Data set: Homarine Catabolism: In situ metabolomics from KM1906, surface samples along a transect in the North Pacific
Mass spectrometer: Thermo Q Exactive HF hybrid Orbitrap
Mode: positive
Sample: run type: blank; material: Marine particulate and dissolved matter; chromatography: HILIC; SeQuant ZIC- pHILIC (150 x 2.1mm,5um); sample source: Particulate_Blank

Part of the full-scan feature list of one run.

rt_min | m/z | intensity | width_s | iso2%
11.73 | 60.058 | 1.2e5 | 4 | -
11.86 | 95.044 | 5.0e5 | 25 | -
11.92 | 83.061 | 6.5e5 | 15 | -
12.00 | 124.087 | 3.6e5 | 263 | -
12.03 | 88.076 | 2.8e5 | 6 | -
12.08 | 61.040 | 3.8e5 | 299 | -
12.09 | 142.002 | 1.1e5 | 52 | -
12.15 | 367.094 | 2.2e6 | 337 | -
12.15 | 112.062 | 1.6e5 | 19 | -
12.26 | 75.056 | 3.4e5 | 140 | -
12.27 | 143.030 | 1.3e5 | 97 | -
12.30 | 88.076 | 3.1e5 | 115 | -
12.32 | 122.007 | 4.5e5 | 82 | -
12.33 | 61.040 | 3.5e5 | 11 | -
12.38 | 62.061 | 7.9e5 | 115 | -
12.44 | 60.058 | 1.5e5 | 144 | -
12.45 | 372.191 | 1.2e6 | 14 | -
12.45 | 418.160 | 3.6e5 | 14 | -
12.45 | 227.082 | 1.8e5 | 17 | -
12.45 | 73.532 | 1.5e5 | 123 | -
12.45 | 165.064 | 1.1e5 | 21 | -
12.47 | 92.037 | 6.7e5 | 124 | -
12.47 | 371.187 | 1.6e5 | 14 | -
12.51 | 119.069 | 1.4e5 | 80 | -
12.54 | 166.065 | 2.4e6 | 698 | -
12.54 | 173.031 | 1.2e5 | 21 | -
12.62 | 83.061 | 6.7e5 | 82 | -
12.65 | 114.559 | 2.3e5 | 335 | -
12.70 | 164.067 | 1.7e7 | 705 | -
12.71 | 102.092 | 1.1e5 | 38 | -
12.83 | 126.041 | 2.5e5 | 653 | -
12.94 | 167.068 | 1.9e5 | 571 | -
12.97 | 165.071 | 5.0e5 | 690 | -
13.00 | 239.022 | 5.9e5 | 167 | -
13.03 | 182.031 | 8.0e5 | 220 | -
13.04 | 94.546 | 4.3e5 | 502 | -
13.06 | 140.004 | 5.3e5 | 107 | -
13.06 | 61.040 | 4.5e5 | 74 | -
13.07 | 158.015 | 5.0e5 | 110 | -
13.09 | 240.022 | 2.3e5 | 151 | -
